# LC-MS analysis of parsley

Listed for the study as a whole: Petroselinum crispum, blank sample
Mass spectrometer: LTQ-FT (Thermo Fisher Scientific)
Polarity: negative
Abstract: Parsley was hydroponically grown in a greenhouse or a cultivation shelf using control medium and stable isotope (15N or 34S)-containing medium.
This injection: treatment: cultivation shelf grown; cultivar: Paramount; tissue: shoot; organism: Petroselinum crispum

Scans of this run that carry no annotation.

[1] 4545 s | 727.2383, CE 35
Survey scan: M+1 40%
{"ions": {"551.1824": 10000, "501.2384": 9258, "680.3814": 8579, "519.2314": 3220, "709.1576": 2142, "679.6218": 2084, "395.3387": 2026, "353.0717": 1639, "683.1306": 1487, "537.1943": 1428, "533.3143": 1241, "409.2212": 1133, "351.3083": 1048, "515.3378": 959}}

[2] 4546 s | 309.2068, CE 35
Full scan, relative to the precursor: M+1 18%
{"ions": {"291.2408": 10000, "197.1530": 805}}

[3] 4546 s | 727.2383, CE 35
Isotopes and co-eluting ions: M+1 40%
{"ions": {"501.2584": 10000, "551.2244": 9165, "552.3666": 3848, "502.2315": 3455, "395.2689": 2583, "519.3634": 2083, "683.4499": 1707, "371.2067": 1617, "533.3057": 1547, "709.1625": 1461, "681.4571": 1368, "353.2469": 1285, "537.3580": 1234, "341.2924": 847}}

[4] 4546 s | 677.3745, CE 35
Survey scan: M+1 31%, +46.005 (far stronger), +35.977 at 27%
{"ions": {"397.1758": 10000, "398.2100": 6006, "415.1926": 3801, "416.2130": 1180, "235.1264": 732, "305.1526": 687, "280.2530": 448, "347.9956": 413}}

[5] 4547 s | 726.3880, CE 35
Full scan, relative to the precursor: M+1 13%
{"ions": {"679.3064": 10000, "680.2847": 7139, "665.5980": 1892, "621.1819": 1514, "664.3127": 1287, "420.3593": 889, "293.3312": 834, "666.3944": 763, "682.0234": 748, "357.3909": 729, "678.6119": 722, "471.3675": 689, "705.2066": 627, "697.9266": 617}}

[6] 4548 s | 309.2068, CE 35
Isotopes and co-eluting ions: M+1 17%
{"ions": {"291.2165": 10000, "197.1601": 881}}

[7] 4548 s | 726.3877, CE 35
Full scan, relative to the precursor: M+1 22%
{"ions": {"679.2831": 10000, "680.4112": 4590, "707.7370": 1194, "677.5669": 1149, "503.3167": 1001, "397.2695": 812, "711.5905": 707, "313.2922": 700, "401.4926": 675, "520.3190": 668, "689.5491": 651, "425.2729": 502, "501.3168": 492, "551.5084": 485}}

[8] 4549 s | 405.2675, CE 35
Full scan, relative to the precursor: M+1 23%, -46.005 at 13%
{"ions": {"359.2913": 10000, "341.3608": 3291, "387.4487": 911}}

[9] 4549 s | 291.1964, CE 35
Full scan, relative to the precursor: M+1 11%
{"ions": {"247.2454": 10000, "273.2999": 6650, "163.0788": 1293, "165.0998": 1019, "153.1817": 900, "193.2335": 756, "125.0220": 572, "197.0023": 486, "203.1357": 460, "223.1700": 456, "237.2485": 451, "150.9747": 436}}

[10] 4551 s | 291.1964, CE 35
{"ions": {"247.1940": 10000, "273.2498": 6030, "193.2246": 905, "165.0424": 875, "163.1073": 704, "197.1445": 660, "153.1530": 643, "203.1703": 562, "223.2430": 478, "229.2506": 401}}

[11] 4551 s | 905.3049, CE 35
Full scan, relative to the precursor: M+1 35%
{"ions": {"471.3133": 10000, "887.3342": 8789, "875.2086": 3457, "515.2028": 2209, "711.2256": 1786, "869.4546": 1355, "842.4543": 975, "774.3143": 886, "728.4738": 831, "787.2579": 701, "281.2460": 697, "694.2413": 669, "389.1344": 631, "739.4842": 568}}

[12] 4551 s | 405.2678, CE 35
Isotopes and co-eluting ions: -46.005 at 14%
{"ions": {"359.2340": 10000, "341.3813": 2693, "387.4135": 752, "361.2018": 479}}

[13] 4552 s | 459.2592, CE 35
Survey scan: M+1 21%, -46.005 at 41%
{"ions": {"413.1523": 10000, "249.2485": 1995}}

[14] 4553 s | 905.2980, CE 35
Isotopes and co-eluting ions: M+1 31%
{"ions": {"471.2837": 10000, "887.2764": 7114, "875.1700": 5005, "711.1613": 2428, "389.0309": 2181, "515.2563": 1783, "801.2466": 1429, "859.2643": 945, "441.2344": 906, "806.7552": 795, "678.1747": 788, "463.3520": 779, "873.0673": 714, "560.3217": 542}}

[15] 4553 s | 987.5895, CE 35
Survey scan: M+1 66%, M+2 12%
{"ions": {"941.4136": 10000, "668.1241": 5928, "895.5365": 5205, "397.4117": 4819, "879.1368": 4373, "811.6289": 4104, "605.2346": 3884, "656.8615": 3806, "781.5969": 3767, "903.6605": 3672, "467.4216": 3357, "415.0106": 3230, "855.1411": 2458, "673.8098": 1952}}

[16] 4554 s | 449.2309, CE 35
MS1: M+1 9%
{"ions": {"152.9351": 10000, "302.2805": 3533, "249.0909": 2622, "431.4113": 1965, "413.0366": 1852, "403.3188": 1453, "171.1628": 1168, "303.3330": 891, "284.1268": 891, "365.0425": 782, "292.1306": 734, "281.2422": 688, "426.9940": 679, "323.1230": 448}}

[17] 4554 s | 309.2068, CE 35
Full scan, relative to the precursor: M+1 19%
{"ions": {"293.2672": 10000, "181.2095": 649, "275.2516": 540, "183.0912": 518, "211.1096": 500, "201.0345": 493, "267.2579": 441}}

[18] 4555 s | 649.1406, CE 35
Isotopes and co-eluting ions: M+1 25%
{"ions": {"605.3890": 10000, "630.6476": 472}}

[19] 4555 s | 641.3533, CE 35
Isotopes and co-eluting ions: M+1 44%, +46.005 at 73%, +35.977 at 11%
{"ions": {"623.3817": 10000, "211.0634": 630, "595.2344": 446}}

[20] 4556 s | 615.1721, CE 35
{"ions": {"471.3257": 10000, "469.2203": 9731, "427.3464": 4531, "451.3430": 2844, "509.2877": 2686, "553.6204": 2153, "349.2636": 1946, "512.9896": 1849, "325.3250": 1821, "243.0175": 1703, "306.9957": 1600, "571.3416": 1560, "596.5252": 1241, "597.4809": 1030}}

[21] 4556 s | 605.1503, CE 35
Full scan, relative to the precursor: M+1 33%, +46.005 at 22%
{"ions": {"269.0402": 10000, "563.3266": 4766, "564.3675": 3328, "473.2426": 3267, "270.1566": 2722, "346.2069": 2354, "545.2963": 2324, "474.1840": 1450, "546.3348": 1241, "443.2820": 620, "562.6765": 437}}

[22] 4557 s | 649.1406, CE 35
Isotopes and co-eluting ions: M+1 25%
{"ions": {"607.2354": 10000, "605.6012": 1433, "619.3907": 1246, "483.4628": 1207, "341.3285": 1005, "633.5689": 997, "632.2712": 734, "565.2568": 705, "392.1761": 701, "563.2170": 675, "551.5683": 629, "618.4929": 534, "323.2578": 514, "447.4333": 505}}

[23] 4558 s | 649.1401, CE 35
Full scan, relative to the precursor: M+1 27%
{"ions": {"605.2729": 10000}}

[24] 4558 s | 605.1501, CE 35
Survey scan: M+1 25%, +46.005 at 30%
{"ions": {"269.1397": 10000, "563.3351": 5723, "473.3090": 2878, "545.1985": 2639, "443.2292": 485}}

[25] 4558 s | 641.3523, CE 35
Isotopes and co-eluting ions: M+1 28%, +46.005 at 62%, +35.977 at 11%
{"ions": {"623.4483": 10000, "597.2752": 868, "609.2965": 650, "595.3329": 466}}

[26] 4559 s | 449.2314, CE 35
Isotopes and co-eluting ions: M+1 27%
{"ions": {"152.8709": 10000, "431.4530": 4932, "403.2492": 2944, "430.8064": 1515, "411.1659": 1187, "391.0331": 906, "277.2462": 849, "249.2741": 786, "404.9430": 754, "429.1067": 635, "413.3235": 600, "322.7250": 579, "365.3165": 463, "412.6956": 438}}

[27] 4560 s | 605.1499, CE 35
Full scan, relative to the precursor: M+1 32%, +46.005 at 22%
{"ions": {"269.1506": 10000, "563.2988": 6372, "473.1888": 3618, "545.2152": 2465, "443.1541": 637, "311.1303": 406}}

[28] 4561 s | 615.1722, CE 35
{"ions": {"471.1008": 10000, "469.2767": 9648, "427.3279": 5352, "451.2967": 2935, "307.2192": 2637, "570.7332": 1572, "513.2654": 1356, "509.3780": 1282, "425.3296": 1019, "557.6450": 895, "289.2941": 731, "553.4037": 682, "596.3381": 681, "569.6334": 603}}

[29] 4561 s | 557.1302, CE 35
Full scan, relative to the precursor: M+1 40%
{"ions": {"513.2274": 10000, "539.5221": 968}}

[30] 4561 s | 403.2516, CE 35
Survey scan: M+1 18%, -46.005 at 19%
{"ions": {"357.1107": 10000, "339.2339": 3210, "233.1008": 472, "359.0744": 449, "120.9732": 443, "387.2736": 431, "384.6615": 425}}

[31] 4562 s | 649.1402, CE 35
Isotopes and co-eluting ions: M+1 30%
{"ions": {"607.3509": 10000, "633.4479": 6113, "604.8747": 5664, "579.3935": 3501, "632.5119": 3433, "619.3470": 2438, "566.8287": 2312, "457.8098": 1748, "335.9612": 1637, "482.3105": 1378, "508.3456": 1344, "497.4172": 1082, "443.3793": 1038, "641.6987": 953}}

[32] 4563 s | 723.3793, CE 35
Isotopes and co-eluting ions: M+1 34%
{"ions": {"677.2859": 10000, "397.1225": 1185}}

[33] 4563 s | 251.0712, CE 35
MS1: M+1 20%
{"ions": {"251.0694": 10000, "223.1601": 1565, "207.0876": 1211, "206.0926": 789, "208.0519": 676, "209.1297": 620, "233.2371": 610, "222.0110": 569, "160.9544": 345, "178.9885": 341, "188.8641": 193, "194.1450": 191, "100.9265": 151, "235.2031": 144}}

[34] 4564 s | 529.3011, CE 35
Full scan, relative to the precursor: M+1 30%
{"ions": {"484.1242": 10000, "512.4308": 9756, "494.2287": 3503, "343.9297": 3086, "466.9469": 2996, "469.0616": 2822, "507.1524": 2732, "282.2889": 2424, "462.3052": 2377, "464.2581": 2175, "359.2541": 1864, "310.2201": 1584, "241.8320": 1498, "468.2965": 1451}}

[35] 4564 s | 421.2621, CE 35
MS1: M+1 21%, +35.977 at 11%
{"ions": {"357.2555": 10000, "339.2400": 5366, "375.1697": 3142, "403.0820": 2922, "377.4095": 2408, "343.4191": 1577, "329.0405": 1220, "321.1321": 1047, "380.0088": 931, "332.7510": 807, "304.9697": 784, "376.3313": 750, "401.4128": 731, "349.1982": 718}}

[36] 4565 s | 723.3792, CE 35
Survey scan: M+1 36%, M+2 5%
{"ions": {"677.2676": 10000, "397.2571": 1246, "705.3337": 887, "679.0866": 504}}

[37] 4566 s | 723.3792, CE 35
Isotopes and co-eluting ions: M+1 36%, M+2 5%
{"ions": {"677.2710": 10000, "678.2516": 8037, "664.6508": 2434, "705.7558": 1515, "397.1555": 1504, "683.3710": 944, "390.1460": 588, "644.2211": 468, "227.0823": 457, "411.9677": 429}}

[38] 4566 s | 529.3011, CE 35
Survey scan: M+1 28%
{"ions": {"483.0060": 10000, "206.9975": 9277, "293.1809": 5923, "442.9975": 4290, "511.4391": 4082, "343.1954": 2654, "509.3886": 2174, "257.1104": 1777, "485.3422": 1141, "497.3269": 972, "241.2616": 925, "494.2951": 922, "307.1278": 854, "484.6696": 772}}

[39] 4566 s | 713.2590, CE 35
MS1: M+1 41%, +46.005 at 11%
{"ions": {"537.3096": 10000, "505.3264": 8667, "519.3800": 2522, "369.2511": 1775, "698.2575": 1183, "523.3784": 1163, "551.2169": 693, "383.1376": 576, "311.2026": 443, "669.3234": 438}}

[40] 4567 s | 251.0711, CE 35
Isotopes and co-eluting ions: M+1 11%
{"ions": {"233.0961": 10000, "223.0726": 8307, "207.2200": 8196, "209.1823": 4778, "222.1802": 4615, "208.0985": 3451, "235.2993": 2455, "179.1626": 2290, "175.1561": 1578, "189.1157": 1484, "205.1121": 1184, "163.0372": 972, "116.9826": 953, "148.9231": 912}}

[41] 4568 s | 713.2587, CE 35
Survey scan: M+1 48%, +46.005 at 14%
{"ions": {"537.2978": 10000, "505.3391": 7822, "519.3556": 2710, "369.2629": 1586, "523.2811": 988, "698.2575": 970, "383.2667": 568, "297.2745": 542, "343.2007": 498, "551.4492": 437, "538.4818": 437}}

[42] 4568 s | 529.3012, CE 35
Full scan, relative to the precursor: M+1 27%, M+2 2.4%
{"ions": {"483.1856": 10000, "207.0879": 7495, "293.3549": 2654, "343.0364": 2522, "443.1310": 2203, "231.0812": 1740, "484.0547": 924, "501.2956": 895, "493.1318": 818, "511.1683": 739, "509.1385": 602, "257.2794": 592, "441.4639": 544, "315.2591": 541}}

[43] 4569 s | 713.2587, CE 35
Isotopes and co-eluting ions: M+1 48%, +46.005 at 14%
{"ions": {"537.3025": 10000, "505.2917": 8687, "538.3815": 3591, "506.3182": 2703, "519.3071": 2267, "369.2831": 2196, "698.4158": 1255, "383.2016": 840, "520.2922": 755, "523.2823": 743, "370.3239": 561, "524.3220": 424}}

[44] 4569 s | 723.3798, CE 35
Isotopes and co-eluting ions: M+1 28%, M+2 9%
{"ions": {"664.5503": 10000, "678.3400": 4946, "677.2394": 2080, "398.3708": 1367, "705.6142": 933, "589.5547": 822, "444.3490": 817, "680.4644": 751, "561.3175": 651, "563.5217": 577, "676.0435": 551, "639.6561": 540, "635.8762": 485, "366.1386": 472}}

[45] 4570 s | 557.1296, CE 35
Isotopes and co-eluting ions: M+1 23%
{"ions": {"513.2397": 10000, "539.3279": 732, "521.4354": 636, "341.1718": 610, "496.1287": 524}}

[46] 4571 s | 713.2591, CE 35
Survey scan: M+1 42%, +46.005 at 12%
{"ions": {"505.3125": 10000, "537.3529": 9507, "538.4260": 3738, "506.3892": 2642, "369.2119": 2581, "519.2372": 2493, "698.3207": 993, "523.3918": 980, "520.2372": 659, "383.2828": 619, "311.3309": 417, "297.2904": 414}}

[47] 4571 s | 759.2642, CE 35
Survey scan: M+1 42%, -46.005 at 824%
{"ions": {"741.0212": 10000, "626.9835": 7412, "291.3342": 5640, "404.9529": 4326, "741.7443": 3945, "715.3221": 3867, "723.2958": 3340, "591.8774": 3108, "634.7549": 3062, "345.0654": 2795, "713.6863": 2424, "427.2966": 1995, "727.2130": 1846, "671.3484": 1844}}

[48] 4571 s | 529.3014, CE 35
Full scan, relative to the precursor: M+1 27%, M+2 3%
{"ions": {"465.5542": 10000, "483.8378": 8354, "208.0441": 8276, "514.9897": 8062, "512.2048": 7783, "207.1705": 6572, "513.1022": 4153, "494.3604": 4070, "493.5298": 3337, "466.3544": 2512, "417.4000": 2103, "292.9163": 1904, "486.2348": 1882, "500.5528": 1882}}

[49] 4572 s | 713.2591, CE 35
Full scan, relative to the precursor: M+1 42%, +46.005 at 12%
{"ions": {"538.3395": 10000, "506.2833": 7280, "505.3757": 4089, "537.3192": 2822, "539.3466": 2499, "507.3018": 2203, "520.4663": 1639, "370.2958": 1295, "369.2251": 970, "519.4703": 955, "699.3022": 706, "524.3583": 546, "298.2236": 446, "552.2128": 440}}

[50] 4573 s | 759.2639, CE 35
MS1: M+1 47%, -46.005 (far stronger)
{"ions": {"646.7099": 10000, "740.9796": 8301, "715.0821": 5713, "741.6189": 5347, "315.3931": 4460, "596.2018": 4402, "424.3271": 3423, "671.3109": 2883, "687.6016": 2859, "480.9911": 2815, "729.8279": 2708, "637.3895": 2428, "428.2814": 2406, "600.6877": 2402}}

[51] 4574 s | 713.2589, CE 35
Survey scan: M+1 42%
{"ions": {"538.3606": 10000, "506.3526": 8052, "537.3065": 4746, "539.4141": 3481, "505.3513": 3423, "520.3082": 2260, "507.3090": 1908, "524.4426": 1225, "370.1552": 1135, "369.3139": 1094, "699.4434": 903, "519.3876": 755, "384.1932": 746, "297.3642": 657}}

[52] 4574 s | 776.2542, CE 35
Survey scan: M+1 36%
{"ions": {"732.3245": 10000, "713.4238": 8574, "670.5287": 6772, "729.3391": 6768, "595.2929": 6011, "730.3350": 4875, "757.6462": 4866, "642.6569": 3591, "716.5367": 3079, "731.1982": 2871, "692.0405": 2747, "447.1852": 2465, "465.4594": 2463, "610.4136": 2429}}

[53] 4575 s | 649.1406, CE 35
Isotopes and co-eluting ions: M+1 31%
{"ions": {"606.3754": 10000, "604.7441": 2532, "405.4885": 2354, "631.4726": 2302, "603.8865": 1287, "366.2900": 886, "592.3845": 846, "590.4091": 815, "456.1642": 778, "547.6998": 624, "581.0660": 545, "402.9437": 507, "462.4379": 494, "632.3672": 413}}

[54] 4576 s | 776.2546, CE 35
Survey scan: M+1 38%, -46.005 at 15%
{"ions": {"729.5751": 10000, "730.9997": 2605, "293.2187": 2131, "425.3773": 2023, "757.5706": 1616, "713.3685": 1313, "447.3146": 1019, "730.3632": 891, "325.0094": 887, "632.1347": 730, "391.3256": 678, "346.0742": 606, "628.4401": 553, "645.8410": 477}}

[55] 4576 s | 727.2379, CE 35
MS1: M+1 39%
{"ions": {"501.2612": 10000, "551.4002": 6709, "709.3804": 4949, "708.3329": 4827, "395.3250": 3750, "533.2724": 3315, "677.5559": 3262, "446.9687": 3118, "689.6201": 2360, "643.1165": 2330, "519.3943": 2220, "629.7674": 2119, "457.3304": 2045, "561.2921": 1925}}

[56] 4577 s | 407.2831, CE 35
{"ions": {"389.3710": 10000, "361.2533": 1396, "329.3449": 915}}

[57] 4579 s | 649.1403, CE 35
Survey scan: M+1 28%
{"ions": {"606.2309": 10000, "632.4834": 2156, "567.0309": 1267, "631.3995": 1038, "604.4420": 1001, "495.4759": 801, "560.6006": 643, "620.7072": 616, "606.9187": 609, "517.3516": 586, "447.4261": 534, "382.4538": 533, "627.8456": 520, "398.0851": 502}}

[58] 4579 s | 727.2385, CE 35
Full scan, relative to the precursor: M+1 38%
{"ions": {"551.3480": 10000, "501.1660": 6030, "709.2044": 5938, "666.3668": 3325, "547.1656": 3303, "698.4338": 2861, "395.3137": 2698, "569.4653": 2074, "681.4035": 2024, "367.2491": 1912, "444.9399": 1698, "605.3674": 1241, "529.1704": 1240, "667.7653": 1204}}

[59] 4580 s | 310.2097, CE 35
{"ions": {"292.2687": 10000, "172.1234": 4026, "171.1512": 3218, "201.2107": 1138, "202.2480": 1086, "230.2239": 1079, "183.0346": 767, "252.2048": 690, "213.1282": 632, "137.0297": 529}}

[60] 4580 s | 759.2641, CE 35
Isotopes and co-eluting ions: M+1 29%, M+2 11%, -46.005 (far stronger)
{"ions": {"741.0876": 10000, "647.6255": 6792, "423.3657": 4265, "375.3959": 3479, "745.4559": 3374, "600.6596": 3169, "730.0516": 2996, "226.1424": 2156, "676.3673": 1412, "704.2132": 1266, "741.9769": 1251, "723.5851": 1164, "695.2932": 991, "714.0447": 985}}
